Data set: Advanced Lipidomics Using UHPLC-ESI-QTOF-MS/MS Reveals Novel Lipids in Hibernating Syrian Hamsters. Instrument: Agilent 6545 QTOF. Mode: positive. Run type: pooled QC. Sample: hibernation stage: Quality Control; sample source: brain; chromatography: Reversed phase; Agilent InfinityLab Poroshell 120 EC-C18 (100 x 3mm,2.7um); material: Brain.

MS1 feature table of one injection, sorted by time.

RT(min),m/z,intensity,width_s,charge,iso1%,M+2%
9.95,875.572,7.3e2,10,-,-,-
9.96,834.524,2.5e3,21,1,46,-
9.96,816.665,1.5e3,20,1,56,-
9.96,764.570,9.9e2,17,-,-,-
9.98,780.596,4.4e3,14,1,50,-
9.98,772.525,3.6e3,11,-,-,-
9.98,854.637,2.5e3,13,1,48,-
9.98,794.507,1.5e3,12,1,43,-
9.98,116.143,7.5e2,10,-,-,-
10.00,128.954,2.7e3,17,-,-,-
10.00,740.603,1.2e3,11,-,-,-
10.00,797.582,9.5e2,25,-,-,-
10.00,106.966,8.6e2,10,-,-,-
10.00,213.008,7.9e2,13,-,-,-
10.00,785.593,7.2e2,15,-,-,-
10.01,537.535,1.4e3,21,-,-,-
10.01,214.253,9.7e2,25,-,-,-
10.01,190.941,9.2e2,9,-,-,-
10.01,780.554,8.0e2,6,-,-,-
10.01,450.341,7.8e2,18,-,-,-
10.03,550.628,3.6e3,19,-,-,-
10.03,736.630,1.2e3,16,-,-,-
10.03,770.507,8.9e2,10,-,-,-
10.03,105.029,8.6e2,17,-,-,-
10.03,178.129,8.5e2,8,-,-,-
10.05,595.588,4.1e3,18,1,41,-
10.05,553.369,1.0e3,16,-,-,-
10.05,241.003,8.9e2,16,-,-,-
10.05,886.509,8.2e2,8,-,-,-
10.06,537.395,7.5e3,15,1,32,12
10.06,870.520,3.0e3,11,1,49,18
10.06,771.605,1.1e3,23,-,-,-
10.06,873.495,1.0e3,9,-,-,-
10.08,976.465,1.6e3,10,1,51,-
10.08,658.538,1.1e3,20,-,-,-
10.08,896.520,1.1e3,25,-,-,-
10.08,287.207,8.5e2,29,-,-,-
10.08,1510.080,8.2e2,10,1,85,-
10.10,516.417,4.3e3,24,-,-,-
10.10,1488.098,1.7e3,11,1,82,44
10.10,830.506,1.6e3,11,1,49,-
10.10,551.631,1.6e3,22,-,-,-
10.10,112.112,7.9e2,28,-,-,-
10.11,791.674,1.3e3,11,-,-,-
10.11,599.460,1.2e3,32,-,-,-
10.11,684.203,1.1e3,16,1,64,-
10.11,699.565,9.8e2,15,1,69,-
10.11,603.533,9.6e2,15,-,-,-
10.11,114.110,8.4e2,14,-,-,-
10.13,858.598,7.3e3,10,1,51,-
10.13,737.553,4.9e3,11,-,-,-
10.13,838.687,3.2e3,13,1,48,15
10.13,880.653,1.2e3,12,-,-,-
10.13,698.618,1.2e3,11,-,-,-
10.15,533.443,6.2e3,24,1,32,-
10.15,824.616,1.0e3,16,-,-,-
10.16,794.610,5.2e3,22,1,47,-
10.16,1556.062,3.1e3,8,1,113,-
10.16,1578.045,3.0e3,8,1,104,-
10.16,760.527,2.4e3,12,1,49,-
10.16,799.631,1.8e3,18,1,54,-
10.16,517.416,1.2e3,25,-,-,-
10.16,605.549,1.1e3,20,-,-,-
10.16,1578.136,9.7e2,9,-,-,-
10.16,842.682,8.6e2,13,-,-,-
10.16,727.581,8.2e2,19,-,-,-
10.18,777.647,8.2e3,10,1,52,15
10.18,738.545,7.2e3,12,1,45,-
10.18,1512.098,7.2e3,9,1,92,45
10.18,1534.080,3.8e3,8,1,104,-
10.18,782.508,2.6e3,10,1,49,24
10.18,574.516,2.4e3,12,1,41,-
10.18,1207.283,1.3e3,11,2,176,-
10.18,1195.283,1.0e3,9,2,152,-
10.18,809.651,8.8e2,21,-,-,-
10.18,1590.550,8.7e2,7,2,125,-
10.18,880.696,8.4e2,13,-,-,-
10.18,1530.141,8.4e2,10,-,-,-
10.18,1568.065,8.2e2,5,2,100,-
10.18,1184.791,8.0e2,5,-,-,-
10.18,736.527,7.8e2,14,-,-,-
10.20,894.520,4.4e3,18,-,-,-
10.20,534.524,2.8e3,9,1,43,-
10.20,714.543,2.3e3,15,1,51,32
10.20,627.534,1.7e3,12,1,54,-
10.20,828.495,1.6e3,10,1,43,-
10.20,1579.556,9.0e2,6,1,125,92
10.20,1602.546,8.9e2,7,-,-,-
10.20,1598.107,8.1e2,9,1,86,-
10.21,1602.044,6.1e3,10,1,98,48
10.21,552.535,4.3e3,10,1,41,-
10.21,1554.144,2.6e3,9,1,101,50
10.21,830.682,2.4e3,13,1,59,-
10.21,910.509,1.6e3,19,1,51,-
10.21,852.509,1.6e3,17,-,-,-
10.21,1576.126,1.5e3,8,1,84,-
10.23,772.626,2.0e3,21,-,-,-
10.23,1578.226,8.4e2,11,1,117,-
10.23,1520.104,7.7e2,8,1,96,-
10.25,774.541,4.5e3,17,1,48,-
